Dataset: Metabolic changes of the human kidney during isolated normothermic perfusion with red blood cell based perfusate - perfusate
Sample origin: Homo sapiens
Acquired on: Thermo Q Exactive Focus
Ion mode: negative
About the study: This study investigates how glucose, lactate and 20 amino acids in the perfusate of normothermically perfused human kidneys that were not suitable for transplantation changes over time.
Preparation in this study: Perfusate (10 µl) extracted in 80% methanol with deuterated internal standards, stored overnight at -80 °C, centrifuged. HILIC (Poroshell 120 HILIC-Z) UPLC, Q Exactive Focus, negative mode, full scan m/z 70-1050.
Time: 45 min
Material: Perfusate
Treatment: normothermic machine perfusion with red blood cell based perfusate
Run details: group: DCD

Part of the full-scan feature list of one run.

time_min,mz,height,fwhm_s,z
12.55,151.026,3.2e5,30,-
12.56,116.928,3.6e6,18,-
12.56,524.950,7.2e5,16,-
12.56,340.915,6.3e5,22,-
12.56,404.908,4.9e5,18,-
12.56,291.007,4.2e5,16,-
12.56,520.851,3.5e5,16,-
12.57,142.020,1.5e7,27,1
12.57,181.009,1.5e7,27,-
12.57,387.025,4.1e6,15,-
12.57,464.929,1.4e6,16,-
12.57,194.905,1.4e6,22,-
12.57,469.029,1.0e6,15,1
12.57,450.084,7.4e5,25,1
12.57,127.001,3.7e6,27,-
12.57,89.024,1.2e6,457,-
12.57,279.945,8.6e5,25,-
12.58,305.022,1.6e7,18,-
12.58,300.923,3.9e6,24,-
12.58,345.015,3.2e6,16,1
12.58,382.926,2.0e6,19,-
12.58,450.979,3.1e5,16,-
12.58,263.012,6.8e6,20,1
12.58,328.984,1.9e6,20,-
12.58,410.987,1.2e6,15,-
12.58,498.869,1.2e6,19,-
12.58,546.932,6.1e5,15,-
12.58,368.976,5.7e5,18,-
12.58,209.004,5.6e5,20,1
12.58,492.990,4.6e5,14,-
12.58,117.928,4.2e5,17,-
12.59,223.020,3.7e7,21,1
12.59,427.018,8.7e5,15,1
12.59,197.942,5.1e5,34,-
12.59,155.032,3.7e5,23,-
12.59,574.992,3.4e5,9,-
12.59,532.087,3.3e5,20,-
12.59,172.958,9.3e5,13,-
12.59,101.981,4.5e5,15,-
12.60,141.061,8.7e5,9,-
12.60,87.009,7.8e5,30,-
12.60,133.051,4.3e5,27,-
12.62,141.062,7.8e5,3,1
12.63,246.981,4.4e6,23,-
12.63,140.972,7.9e5,3,-
12.63,224.999,3.8e5,26,-
12.63,352.945,3.1e5,19,-
12.64,158.939,7.1e5,25,-
12.64,78.958,4.5e5,11,-
12.64,140.970,4.5e5,1,-
12.65,140.972,8.4e5,4,-
12.66,99.006,1.0e7,35,-
12.66,286.973,9.0e5,22,-
12.66,258.986,3.7e5,29,-
12.66,182.012,6.7e5,25,-
12.66,302.902,3.3e5,31,-
12.67,428.102,1.3e6,33,1
12.67,146.966,9.0e5,31,-
12.67,78.958,4.2e5,7,-
12.68,141.063,6.2e5,3,-
12.69,270.942,4.5e5,20,-
12.69,204.970,1.6e6,27,1
12.70,258.913,1.1e6,30,-
12.71,368.081,1.1e6,35,-
12.72,236.931,6.8e5,35,-
12.74,162.960,4.4e5,25,-
12.76,141.061,6.0e5,7,-
12.78,176.983,9.3e5,39,-
12.79,78.958,4.1e5,8,-
12.80,141.063,3.3e5,6,-
12.81,121.031,4.4e5,66,-
12.81,144.975,4.1e5,43,-
12.86,100.985,9.7e5,48,-
12.86,78.958,4.1e5,8,-
12.87,141.061,3.6e5,2,-
12.91,82.030,5.4e5,2,-
12.92,175.060,8.7e5,14,-
12.93,165.019,2.3e6,25,-
12.93,121.029,4.7e5,32,1
12.93,357.103,5.3e5,10,1
12.94,147.029,3.4e5,16,-
12.97,315.041,3.3e5,12,-
12.99,291.083,2.7e6,8,1
12.99,288.072,1.8e6,9,-
12.99,192.023,3.2e5,21,-
13.01,191.019,4.9e6,24,-
13.01,78.958,3.9e5,8,-
13.07,173.009,8.6e5,388,1
13.11,78.958,3.3e5,11,-
13.18,78.958,3.1e5,9,-
13.41,121.031,4.1e5,5,-
13.43,350.920,8.7e6,159,-
13.43,462.042,9.9e5,251,-
13.43,121.031,3.8e5,2,-
13.57,121.031,4.2e5,10,-
13.64,121.031,4.1e5,4,-
13.73,121.030,4.4e5,10,-
13.81,121.031,4.2e5,7,-
13.88,121.031,4.4e5,5,-
14.13,121.031,4.8e5,23,-
16.00,184.136,1.2e6,24,-
16.36,145.098,1.0e6,40,-
16.52,87.009,6.3e5,471,-
18.05,392.876,3.7e5,324,-
18.23,275.881,3.3e5,356,-
18.30,274.881,3.3e6,355,-
18.39,119.035,2.0e7,812,1
18.50,227.004,1.2e6,351,-
18.50,156.001,4.3e5,550,-
18.52,121.031,6.3e5,389,1
18.58,155.001,8.5e6,609,-
18.58,166.983,2.2e6,426,-
18.59,352.858,3.1e5,48,-
18.73,112.985,7.1e5,527,-
18.88,234.923,2.5e6,62,-
18.88,312.900,4.3e5,57,-
18.89,330.911,8.2e5,56,-
18.89,343.994,4.2e5,55,-
18.89,347.101,1.5e6,453,-
18.90,252.934,2.3e6,63,-
19.16,196.903,3.8e5,83,-
19.16,284.919,3.1e5,76,-
19.27,194.905,8.7e6,122,-
19.27,195.905,1.5e6,87,-
19.27,315.041,1.2e6,61,-
19.27,272.883,7.0e5,88,-
19.27,192.911,4.2e5,87,-
19.44,288.072,2.4e6,68,-
19.44,291.083,1.1e6,57,-
19.65,166.054,3.4e6,527,-
19.98,286.078,7.9e6,272,-
20.07,247.989,4.3e5,85,-
20.21,287.081,6.7e5,177,-
20.22,172.958,1.1e6,222,-
20.49,235.953,1.1e6,124,-
20.63,94.980,4.6e6,473,-
21.92,115.007,8.7e5,109,-
22.42,116.928,2.3e6,252,-
22.74,149.108,3.2e5,111,-
22.89,212.075,5.1e6,243,-
22.89,82.030,2.3e6,200,-
22.89,158.072,6.5e5,180,-
22.89,163.087,4.3e5,144,-
22.89,115.007,1.0e6,64,-
22.89,73.029,8.4e5,633,-
22.91,186.103,1.7e6,204,-
22.91,213.078,5.3e5,220,1
22.91,200.119,5.0e5,180,-
22.91,256.236,4.6e5,145,-
22.93,138.013,4.2e5,169,-
22.94,134.894,1.0e6,110,-
22.94,135.971,4.4e5,184,-
22.94,117.004,3.9e5,128,-
22.94,133.077,3.7e5,150,-
22.94,109.040,3.6e5,163,-
22.94,147.092,9.0e5,162,-
22.96,255.232,2.8e6,170,-
22.97,283.264,1.3e6,134,-
23.00,182.093,8.0e5,110,-
23.00,149.072,3.9e5,141,-
23.43,172.957,7.6e5,7,-
23.46,116.928,3.7e6,12,-
23.46,216.853,7.8e5,11,-
23.46,117.928,4.2e5,13,1
23.58,134.894,1.2e6,12,-
23.58,121.029,4.3e5,2,1
23.58,185.060,3.8e5,2,1
23.58,136.891,3.5e5,11,-
23.58,213.055,3.4e5,2,1
23.59,248.973,1.3e6,3,1
23.59,146.966,9.4e5,5,-
23.59,349.073,7.8e5,4,1
23.61,161.913,1.2e6,4,-
23.81,243.899,3.5e5,6,-
23.88,243.899,4.9e5,2,-
24.23,243.899,4.0e5,2,-
24.23,248.973,3.4e5,2,-
